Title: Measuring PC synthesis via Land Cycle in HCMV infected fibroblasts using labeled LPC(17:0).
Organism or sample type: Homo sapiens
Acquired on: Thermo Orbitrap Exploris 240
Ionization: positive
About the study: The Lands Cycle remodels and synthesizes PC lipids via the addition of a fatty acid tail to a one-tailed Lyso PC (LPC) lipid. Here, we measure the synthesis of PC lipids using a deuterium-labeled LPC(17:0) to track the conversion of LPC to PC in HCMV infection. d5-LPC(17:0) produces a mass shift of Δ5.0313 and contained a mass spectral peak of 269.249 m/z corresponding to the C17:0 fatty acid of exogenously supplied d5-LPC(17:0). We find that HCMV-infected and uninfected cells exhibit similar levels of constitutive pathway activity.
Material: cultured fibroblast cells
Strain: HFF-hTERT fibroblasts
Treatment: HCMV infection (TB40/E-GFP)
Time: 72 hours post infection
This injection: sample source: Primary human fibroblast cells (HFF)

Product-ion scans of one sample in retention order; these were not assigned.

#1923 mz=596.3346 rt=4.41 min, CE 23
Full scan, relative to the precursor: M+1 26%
|mz|relative abundance|
|-----|-----|
|596.337|1540|
|184.073|9999|

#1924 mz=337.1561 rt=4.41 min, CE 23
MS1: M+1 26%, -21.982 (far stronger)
|mz|relative abundance|
|-----|-----|
|337.156|9999|
|186.158|539|
|175.872|561|
|138.979|549|
|73.960|527|

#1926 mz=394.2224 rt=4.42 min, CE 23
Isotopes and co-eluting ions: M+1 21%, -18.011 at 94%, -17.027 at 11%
|mz|relative abundance|
|-----|-----|
|178.196|9346|
|148.534|8897|
|109.015|8293|
|77.447|8394|
|70.153|8556|
|62.235|9999|
|57.636|7167|
|50.304|8640|

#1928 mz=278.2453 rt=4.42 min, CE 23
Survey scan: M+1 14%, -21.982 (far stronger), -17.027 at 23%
|mz|relative abundance|
|-----|-----|
|278.246|9999|
|107.230|1616|
|95.731|1448|
|88.978|1671|
|61.177|1288|
|56.740|1274|

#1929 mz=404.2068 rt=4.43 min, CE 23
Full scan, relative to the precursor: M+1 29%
|mz|relative abundance|
|-----|-----|
|376.024|8624|
|228.966|9999|
|150.817|6349|
|106.110|7260|

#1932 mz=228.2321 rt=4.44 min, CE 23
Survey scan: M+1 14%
|mz|relative abundance|
|-----|-----|
|228.232|9999|
|202.078|217|

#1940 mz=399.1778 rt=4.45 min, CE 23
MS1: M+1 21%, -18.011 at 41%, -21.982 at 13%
|mz|relative abundance|
|-----|-----|
|399.178|9999|
|299.162|199|
|296.295|324|
|199.072|175|
|134.118|153|
|115.027|101|
|101.137|95|
|89.888|99|

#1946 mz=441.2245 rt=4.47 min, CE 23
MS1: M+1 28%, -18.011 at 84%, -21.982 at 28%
|mz|relative abundance|
|-----|-----|
|441.224|9999|
|228.962|328|
|160.808|146|
|59.023|152|

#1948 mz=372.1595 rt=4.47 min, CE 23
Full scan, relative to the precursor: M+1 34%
|mz|relative abundance|
|-----|-----|
|372.163|9999|
|327.842|4382|
|283.263|4877|
|279.871|4523|
|240.085|5331|
|238.936|4216|
|228.065|7646|
|117.070|8925|
|91.054|7094|
|76.072|4328|
|63.096|5766|

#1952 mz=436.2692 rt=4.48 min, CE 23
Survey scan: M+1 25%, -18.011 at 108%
|mz|relative abundance|
|-----|-----|
|306.047|9999|
|243.301|7240|
|228.964|9281|
|225.772|7685|
|139.081|7724|
|136.958|7861|
|100.957|7211|
|84.027|7646|

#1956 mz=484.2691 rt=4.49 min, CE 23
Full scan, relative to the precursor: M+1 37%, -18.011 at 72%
|mz|relative abundance|
|-----|-----|
|484.276|9999|
|467.358|1774|
|225.227|1018|
|189.896|974|
|164.849|923|
|133.086|1420|

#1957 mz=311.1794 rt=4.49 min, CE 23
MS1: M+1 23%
|mz|relative abundance|
|-----|-----|
|311.180|7045|
|236.205|5283|
|202.089|9999|
|139.911|4713|
|107.049|5461|
|85.009|4473|
|51.937|4070|

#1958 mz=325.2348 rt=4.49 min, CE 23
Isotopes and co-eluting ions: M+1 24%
|mz|relative abundance|
|-----|-----|
|325.235|9999|
|228.966|189|
|121.882|144|
|97.101|135|
|95.085|140|
|87.864|126|

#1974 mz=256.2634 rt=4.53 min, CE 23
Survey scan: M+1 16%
|mz|relative abundance|
|-----|-----|
|256.263|9999|

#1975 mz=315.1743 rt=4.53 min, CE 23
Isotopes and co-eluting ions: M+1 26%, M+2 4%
|mz|relative abundance|
|-----|-----|
|228.968|9999|
|210.084|4572|
|116.052|4914|
|88.978|4669|
|66.050|4541|

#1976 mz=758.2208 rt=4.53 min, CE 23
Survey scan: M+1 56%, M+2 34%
|mz|relative abundance|
|-----|-----|
|503.107|6078|
|429.088|6152|
|415.036|4682|
|359.029|2663|
|355.070|4062|
|343.709|502|
|341.019|1476|
|299.082|716|
|299.061|9999|
|295.104|1231|
|281.051|4245|
|269.959|478|
|269.929|436|
|267.278|458|
|253.317|446|
|239.095|1793|
|225.043|749|
|221.085|2187|
|159.206|430|
|149.045|1828|
|109.970|424|

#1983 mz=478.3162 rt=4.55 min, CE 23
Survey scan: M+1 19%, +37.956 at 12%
|mz|relative abundance|
|-----|-----|
|447.642|9871|
|435.978|8826|
|184.427|8294|
|155.708|7763|
|151.360|8128|
|125.608|9999|
|113.711|8724|
|91.333|7963|
|68.036|8158|
|61.446|8226|
|57.512|8209|
|56.111|8099|
|54.430|8379|

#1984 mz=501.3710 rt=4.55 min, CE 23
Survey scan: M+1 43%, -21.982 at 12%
|mz|relative abundance|
|-----|-----|
|501.368|9999|
|483.356|1141|
|459.248|6830|
|459.211|490|
|361.271|409|
|339.288|915|
|253.095|289|
|202.066|496|
|184.073|4912|
|171.805|294|
|164.008|2524|
|120.966|398|
|104.107|4067|
|103.870|294|

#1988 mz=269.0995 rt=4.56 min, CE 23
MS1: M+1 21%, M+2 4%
|mz|relative abundance|
|-----|-----|
|269.099|9999|

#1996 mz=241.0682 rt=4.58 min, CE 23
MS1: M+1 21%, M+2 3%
|mz|relative abundance|
|-----|-----|
|241.068|9999|
|218.851|628|
|206.839|604|
|62.049|604|

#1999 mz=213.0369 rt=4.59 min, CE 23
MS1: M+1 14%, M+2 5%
|mz|relative abundance|
|-----|-----|
|213.037|9999|
|198.017|6693|
|197.082|7009|
|80.115|6800|
|78.996|7046|
|61.961|6420|

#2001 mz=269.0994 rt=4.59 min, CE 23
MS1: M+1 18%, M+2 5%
|mz|relative abundance|
|-----|-----|
|233.990|9374|
|164.943|9999|
|147.132|7968|
|76.043|8827|
|51.001|9355|

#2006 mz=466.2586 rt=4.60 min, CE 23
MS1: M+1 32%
|mz|relative abundance|
|-----|-----|
|382.921|9980|
|290.167|9140|
|287.811|9792|
|221.980|8745|
|193.887|8507|
|104.032|9999|
|55.933|9986|
|54.000|8745|

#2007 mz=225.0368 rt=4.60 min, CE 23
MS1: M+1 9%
|mz|relative abundance|
|-----|-----|
|220.793|7441|
|100.112|9999|
|62.918|7210|
|62.092|5587|
|52.041|7058|

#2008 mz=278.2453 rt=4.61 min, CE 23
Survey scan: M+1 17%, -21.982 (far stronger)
|mz|relative abundance|
|-----|-----|
|278.245|9999|
|256.214|1844|
|152.933|1644|
|55.921|1687|

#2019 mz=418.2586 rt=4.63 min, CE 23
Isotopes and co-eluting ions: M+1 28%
|mz|relative abundance|
|-----|-----|
|384.731|5180|
|363.172|8800|
|356.949|6255|
|307.110|5684|
|228.969|8218|
|228.956|5497|
|202.090|9999|
|110.869|4833|
|91.905|5005|
|65.891|4833|
|63.096|6210|
|57.007|5791|

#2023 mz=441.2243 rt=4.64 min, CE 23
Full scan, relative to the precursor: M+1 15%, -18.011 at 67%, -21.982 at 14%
|mz|relative abundance|
|-----|-----|
|441.224|9999|
|293.898|165|
|228.967|206|
|67.994|200|

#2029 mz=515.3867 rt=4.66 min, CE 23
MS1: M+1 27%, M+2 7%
|mz|relative abundance|
|-----|-----|
|515.386|1617|
|184.073|9999|

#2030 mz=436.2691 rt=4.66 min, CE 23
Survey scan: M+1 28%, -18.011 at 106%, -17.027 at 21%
|mz|relative abundance|
|-----|-----|
|358.687|9551|
|348.773|9999|
|300.948|9792|
|215.127|9232|
|188.243|9043|
|94.127|8113|
|58.909|9353|

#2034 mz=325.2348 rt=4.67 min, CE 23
|mz|relative abundance|
|-----|-----|
|325.235|9999|
|272.026|278|

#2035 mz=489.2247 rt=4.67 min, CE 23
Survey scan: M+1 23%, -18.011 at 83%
|mz|relative abundance|
|-----|-----|
|489.225|9999|
|469.775|233|
|432.393|234|
|283.829|251|
|228.966|303|

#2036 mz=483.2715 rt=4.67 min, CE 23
|mz|relative abundance|
|-----|-----|
|467.356|9999|
|285.124|7465|
|239.118|5912|
|228.964|8466|
|209.120|5703|
|204.228|6039|
|152.030|5429|
|85.046|6337|

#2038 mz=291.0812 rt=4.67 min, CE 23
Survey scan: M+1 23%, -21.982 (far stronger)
|mz|relative abundance|
|-----|-----|
|249.185|9999|
|68.956|5771|

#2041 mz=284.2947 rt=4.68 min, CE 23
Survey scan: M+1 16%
|mz|relative abundance|
|-----|-----|
|284.295|9999|

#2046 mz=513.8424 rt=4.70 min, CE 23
|mz|relative abundance|
|-----|-----|
|471.249|405|
|184.073|9999|

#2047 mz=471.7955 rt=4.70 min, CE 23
|mz|relative abundance|
|-----|-----|
|263.071|5660|
|228.966|9999|
|149.080|7250|

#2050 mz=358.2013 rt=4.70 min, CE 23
|mz|relative abundance|
|-----|-----|
|358.368|9999|
|358.069|95|

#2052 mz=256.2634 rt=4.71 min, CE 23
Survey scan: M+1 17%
|mz|relative abundance|
|-----|-----|
|256.263|9999|

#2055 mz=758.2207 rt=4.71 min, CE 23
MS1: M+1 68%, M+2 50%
|mz|relative abundance|
|-----|-----|
|503.108|6611|
|429.088|5078|
|415.036|4560|
|359.028|3191|
|355.070|4272|
|341.017|1011|
|299.062|9999|
|295.103|844|
|281.051|5019|
|239.095|1368|
|236.051|422|
|225.043|1352|
|221.085|1771|
|190.865|503|
|184.074|707|
|167.056|450|
|149.045|1158|
|140.854|435|
|130.109|410|
|113.054|426|
|80.948|453|

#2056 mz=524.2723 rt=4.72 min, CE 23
|mz|relative abundance|
|-----|-----|
|524.272|9999|
|481.232|508|
|463.220|528|
|186.078|428|
|185.077|727|
|184.073|6860|

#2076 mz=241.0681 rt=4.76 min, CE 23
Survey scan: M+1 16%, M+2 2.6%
|mz|relative abundance|
|-----|-----|
|241.068|9999|
|236.935|815|
|157.019|822|

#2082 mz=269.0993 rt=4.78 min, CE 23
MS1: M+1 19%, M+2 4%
|mz|relative abundance|
|-----|-----|
|269.099|9999|

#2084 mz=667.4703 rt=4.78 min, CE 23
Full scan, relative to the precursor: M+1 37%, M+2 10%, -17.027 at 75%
|mz|relative abundance|
|-----|-----|
|667.472|3481|
|184.073|9999|

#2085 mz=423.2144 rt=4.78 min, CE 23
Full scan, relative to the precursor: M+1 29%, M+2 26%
|mz|relative abundance|
|-----|-----|
|423.214|9999|
|358.736|227|
|326.679|226|
|324.887|220|
|255.911|230|
|114.887|210|
|89.060|326|

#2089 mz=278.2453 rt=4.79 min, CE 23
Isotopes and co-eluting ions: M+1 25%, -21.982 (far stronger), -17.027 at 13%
|mz|relative abundance|
|-----|-----|
|278.245|9999|
|190.892|1041|
|176.784|794|
|144.101|873|
|132.113|879|
|56.944|946|

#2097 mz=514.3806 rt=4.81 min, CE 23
|mz|relative abundance|
|-----|-----|
|514.380|4760|
|497.375|1324|
|496.370|778|
|184.073|9999|
|104.107|4709|

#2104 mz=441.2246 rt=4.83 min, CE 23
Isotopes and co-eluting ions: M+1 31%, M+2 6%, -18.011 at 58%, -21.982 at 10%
|mz|relative abundance|
|-----|-----|
|441.224|9999|
|275.294|144|
|222.129|128|
|212.245|130|
|205.926|123|
|83.931|125|
|82.080|142|
|78.897|118|
|72.024|129|
|56.903|155|

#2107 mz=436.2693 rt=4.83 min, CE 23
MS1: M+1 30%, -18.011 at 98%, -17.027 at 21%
|mz|relative abundance|
|-----|-----|
|349.829|5849|
|208.721|5395|
|202.090|9999|
|160.549|5776|
|137.311|6118|
|128.787|6493|
|116.494|5268|
|87.455|5165|
|75.831|5302|
|67.366|5424|
|60.691|5712|
|50.329|5600|

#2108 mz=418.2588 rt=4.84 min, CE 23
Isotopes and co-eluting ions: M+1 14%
|mz|relative abundance|
|-----|-----|
|363.173|9565|
|332.754|7314|
|270.993|7154|
|152.071|9999|
|104.139|6579|
|99.936|6639|
|80.095|6462|

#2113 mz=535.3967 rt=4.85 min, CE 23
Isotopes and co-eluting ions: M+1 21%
|mz|relative abundance|
|-----|-----|
|535.397|9999|
|493.257|218|
|222.180|155|
|184.073|541|
|111.869|139|
|104.107|333|
|56.903|127|

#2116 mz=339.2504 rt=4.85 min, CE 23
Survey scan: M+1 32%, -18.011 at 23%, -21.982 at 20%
|mz|relative abundance|
|-----|-----|
|339.251|9999|
|283.771|189|
|276.125|200|
|226.095|170|
|112.006|197|
|109.919|181|
|87.087|179|
|50.027|173|
